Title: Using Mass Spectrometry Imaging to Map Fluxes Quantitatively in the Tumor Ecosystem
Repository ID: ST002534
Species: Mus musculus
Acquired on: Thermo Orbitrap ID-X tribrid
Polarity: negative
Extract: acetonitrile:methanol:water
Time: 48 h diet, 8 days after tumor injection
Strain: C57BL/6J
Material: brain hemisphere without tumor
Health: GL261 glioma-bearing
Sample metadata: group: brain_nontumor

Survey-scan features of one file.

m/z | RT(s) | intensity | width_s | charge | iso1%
118.009 | 933 | 3.0e3 | 14 | - | -
116.072 | 933 | 2.1e3 | 24 | - | -
94.001 | 933 | 2.0e3 | 34 | - | -
91.021 | 935 | 2.5e4 | 6 | - | -
548.867 | 935 | 1.3e4 | 119 | - | -
83.025 | 935 | 5.9e3 | 18 | - | -
396.861 | 935 | 5.1e3 | 123 | - | -
372.890 | 935 | 4.0e3 | 117 | 1 | 24
572.811 | 935 | 3.9e3 | 26 | - | -
350.914 | 935 | 3.0e3 | 30 | - | -
93.009 | 935 | 2.9e3 | 24 | - | -
216.922 | 935 | 2.0e3 | 24 | - | -
408.889 | 935 | 1.8e3 | 49 | - | -
171.139 | 935 | 1.6e3 | 24 | - | -
452.856 | 935 | 1.6e3 | 59 | - | -
127.897 | 937 | 2.2e3 | 18 | - | -
746.813 | 937 | 1.7e3 | 10 | - | -
89.024 | 941 | 1.8e4 | 32 | - | -
93.000 | 941 | 6.3e3 | 24 | - | -
118.009 | 941 | 2.0e3 | 10 | - | -
274.882 | 943 | 1.4e4 | 18 | - | -
99.926 | 943 | 6.7e3 | 8 | - | -
85.030 | 943 | 4.9e3 | 18 | - | -
272.883 | 943 | 2.9e3 | 8 | - | -
179.056 | 943 | 2.0e3 | 8 | - | -
100.040 | 943 | 1.7e3 | 16 | - | -
275.882 | 943 | 1.6e3 | 16 | - | -
403.832 | 943 | 1.4e3 | 16 | - | -
102.056 | 945 | 3.3e3 | 14 | - | -
142.051 | 945 | 2.2e3 | 18 | - | -
390.878 | 945 | 2.0e3 | 67 | - | -
87.009 | 947 | 7.4e3 | 39 | - | -
157.123 | 947 | 5.2e3 | 12 | - | -
175.960 | 947 | 4.9e3 | 20 | - | -
96.970 | 947 | 3.4e3 | 10 | - | -
203.834 | 947 | 1.3e3 | 20 | - | -
330.911 | 949 | 1.1e4 | 115 | - | -
144.975 | 949 | 6.7e3 | 18 | - | -
176.961 | 949 | 6.1e3 | 24 | - | -
96.960 | 949 | 4.3e3 | 18 | - | -
91.024 | 949 | 3.5e3 | 10 | - | -
560.841 | 949 | 2.5e3 | 14 | - | -
200.953 | 949 | 2.2e3 | 36 | - | -
313.900 | 949 | 1.3e3 | 16 | - | -
191.020 | 951 | 1.7e4 | 30 | - | -
294.890 | 951 | 5.3e3 | 115 | - | -
127.897 | 951 | 2.6e3 | 16 | - | -
236.920 | 951 | 2.5e3 | 30 | - | -
127.015 | 951 | 1.7e3 | 12 | - | -
331.911 | 951 | 1.3e3 | 38 | - | -
166.054 | 953 | 8.0e3 | 49 | - | -
172.958 | 953 | 5.3e3 | 22 | - | -
93.009 | 953 | 3.4e3 | 18 | - | -
154.947 | 955 | 5.2e3 | 18 | - | -
87.003 | 955 | 3.4e3 | 18 | - | -
